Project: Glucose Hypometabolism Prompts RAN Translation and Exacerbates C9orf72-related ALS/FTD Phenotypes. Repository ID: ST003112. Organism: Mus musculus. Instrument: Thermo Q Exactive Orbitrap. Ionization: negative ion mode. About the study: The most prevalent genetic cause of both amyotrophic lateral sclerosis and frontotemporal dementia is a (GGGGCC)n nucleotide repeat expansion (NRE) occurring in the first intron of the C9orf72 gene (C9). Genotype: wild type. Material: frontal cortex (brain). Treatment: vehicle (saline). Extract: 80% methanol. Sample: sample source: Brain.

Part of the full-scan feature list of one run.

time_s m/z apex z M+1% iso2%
711 427.066 1.3e5 - - -
711 373.047 5.6e4 - - -
713 124.040 3.6e5 - - -
713 196.023 2.1e5 - - -
713 387.045 1.6e5 - - -
713 72.009 4.6e4 - - -
714 498.078 3.6e5 - - -
714 190.014 3.0e5 - - -
714 151.051 5.8e4 - - -
715 70.030 1.9e5 - - -
715 96.993 1.3e5 - - -
716 283.264 1.3e5 - - -
716 351.094 8.4e4 - - -
717 568.099 1.0e5 - - -
717 124.004 8.5e4 - - -
717 128.072 3.0e4 - - -
719 135.045 9.0e4 - - -
719 117.055 6.9e4 - - -
720 623.050 2.2e5 - - -
720 71.014 1.8e5 - - -
720 189.004 9.6e4 - - -
720 613.139 9.4e4 - - -
720 418.075 6.9e4 - - -
720 503.999 5.6e4 - - -
721 243.027 2.2e5 - - -
721 110.025 1.9e5 - - -
721 143.107 9.5e4 - - -
721 173.056 8.2e4 - - -
721 258.038 6.8e4 - - -
721 166.054 6.3e4 - - -
721 168.030 5.3e4 - - -
722 344.038 1.5e5 - - -
722 126.020 1.2e5 - - -
722 233.154 8.4e4 - - -
722 261.038 4.6e4 - - -
722 185.056 4.5e4 - - -
722 137.003 4.0e4 - - -
723 71.014 1.2e5 - - -
723 123.020 8.4e4 - - -
723 147.049 7.4e4 - - -
723 141.019 5.7e4 - - -
723 153.019 4.6e4 - - -
723 112.015 4.2e4 - - -
723 336.062 4.2e4 - - -
725 239.034 2.4e5 - - -
725 139.003 8.5e4 - - -
725 642.083 6.2e4 - - -
725 156.912 6.0e4 - - -
725 364.052 4.1e4 - - -
725 448.004 3.8e4 - - -
725 167.035 3.7e4 - - -
725 142.996 3.0e4 - - -
726 168.990 1.3e5 - - -
726 221.025 1.1e5 - - -
726 125.899 5.5e4 - - -
726 156.005 5.1e4 - - -
726 203.104 4.8e4 - - -
726 467.035 4.1e4 - - -
726 155.035 4.0e4 - - -
726 157.005 3.3e4 - - -
727 522.087 2.0e5 1 24 -
727 98.967 7.9e4 - - -
727 628.055 6.9e4 - - -
727 260.088 5.4e4 - - -
727 187.097 4.3e4 - - -
727 242.079 4.0e4 - - -
727 154.062 3.8e4 - - -
727 278.026 3.5e4 - - -
727 256.236 3.1e4 - - -
727 134.025 2.9e4 - - -
728 366.067 3.5e5 1 12 -
728 384.078 1.7e5 1 12 -
728 231.027 1.1e5 - - -
728 369.021 8.8e4 - - -
728 232.979 5.5e4 - - -
728 203.067 5.1e4 - - -
728 95.025 5.0e4 - - -
728 128.031 4.6e4 - - -
728 774.069 3.6e4 - - -
728 409.043 3.3e4 - - -
728 100.985 3.0e4 - - -
730 404.060 3.0e5 - - -
730 293.999 8.8e4 - - -
730 165.040 8.0e4 - - -
730 695.086 7.6e4 - - -
730 421.038 6.3e4 - - -
730 193.023 5.2e4 - - -
730 257.175 3.8e4 - - -
730 83.014 3.7e4 - - -
730 600.085 3.7e4 - - -
730 218.030 3.7e4 - - -
730 127.999 3.5e4 - - -
730 128.072 3.4e4 - - -
730 115.051 3.1e4 - - -
730 126.056 2.5e4 - - -
731 247.039 2.2e5 - - -
731 331.984 1.8e5 - - -
731 165.019 1.0e5 - - -
731 130.039 5.2e4 - - -
731 401.057 4.0e4 - - -
731 86.025 3.8e4 - - -
731 183.041 3.4e4 - - -
731 133.052 2.8e4 - - -
731 150.056 2.4e4 - - -
731 176.041 2.4e4 - - -
732 402.994 3.1e5 - - -
732 159.030 1.1e5 - - -
732 523.998 1.1e5 - - -
732 125.900 8.5e4 - - -
732 141.030 5.3e4 - - -
732 704.049 4.5e4 - - -
732 421.005 4.5e4 - - -
732 459.031 4.4e4 - - -
732 266.967 4.1e4 - - -
732 169.061 3.2e4 - - -
732 254.958 3.1e4 - - -
732 543.029 3.1e4 - - -
732 466.997 3.0e4 - - -
732 137.986 2.8e4 - - -
732 391.020 2.8e4 - - -
732 159.102 2.7e4 - - -
732 621.975 2.5e4 - - -
732 427.052 2.4e4 - - -
733 192.023 1.8e5 - - -
733 542.993 1.3e5 - - -
733 253.050 1.2e5 - - -
733 202.035 1.0e5 - - -
733 260.023 6.8e4 - - -
733 345.016 5.7e4 - - -
733 640.969 4.7e4 - - -
733 394.958 4.0e4 - - -
733 138.031 3.9e4 - - -
733 125.047 3.4e4 - - -
733 358.001 3.4e4 - - -
733 296.982 3.2e4 - - -
733 129.032 2.9e4 - - -
733 119.976 2.9e4 - - -
733 335.965 2.9e4 - - -
734 369.994 2.4e5 - - -
734 237.988 2.0e5 - - -
734 286.981 8.7e4 - - -
734 308.057 7.3e4 - - -
734 215.994 6.2e4 - - -
734 154.087 5.6e4 - - -
734 96.978 5.0e4 - - -
734 254.034 4.3e4 - - -
734 428.856 4.1e4 - - -
734 194.918 3.5e4 - - -
734 433.942 3.0e4 - - -
736 194.933 1.6e5 - - -
736 187.001 8.6e4 - - -
736 125.035 6.8e4 - - -
736 415.845 6.0e4 - - -
736 546.887 4.8e4 - - -
736 334.974 4.8e4 - - -
736 80.963 4.7e4 - - -
736 78.956 4.4e4 - - -
736 138.056 3.7e4 - - -
737 586.853 2.1e5 - - -
737 510.858 1.3e5 - - -
737 97.974 1.3e5 - - -
737 684.830 1.0e5 - - -
737 392.904 8.3e4 - - -
737 386.973 8.0e4 - - -
737 202.072 6.8e4 - - -
737 270.986 6.8e4 - - -
737 226.012 6.7e4 - - -
737 127.003 6.5e4 - - -
737 732.721 5.6e4 - - -
737 138.980 5.5e4 - - -
737 485.101 4.8e4 - - -
737 335.879 3.5e4 - - -
737 446.947 3.4e4 - - -
737 182.045 3.3e4 - - -
738 424.965 3.2e5 - - -
738 224.023 2.7e5 - - -
738 158.925 2.5e5 - - -
738 198.917 1.9e5 - - -
738 134.943 1.7e5 - - -
738 236.902 1.6e5 - - -
738 140.976 1.3e5 - - -
738 316.868 8.1e4 - - -
738 175.946 6.9e4 - - -
738 232.902 6.7e4 - - -
738 652.755 6.5e4 - - -
738 73.232 4.9e4 - - -
738 474.812 4.7e4 - - -
738 89.021 4.7e4 - - -
738 397.889 4.5e4 - - -
738 139.980 4.2e4 - - -
738 782.806 4.1e4 - - -
738 142.998 4.1e4 - - -
738 634.745 3.9e4 - - -
738 256.910 3.9e4 - - -
738 416.841 3.6e4 - - -
738 262.093 3.2e4 - - -
739 420.021 3.0e5 - - -
739 404.052 1.4e5 - - -
739 448.911 9.0e4 - - -
739 496.862 8.8e4 - - -
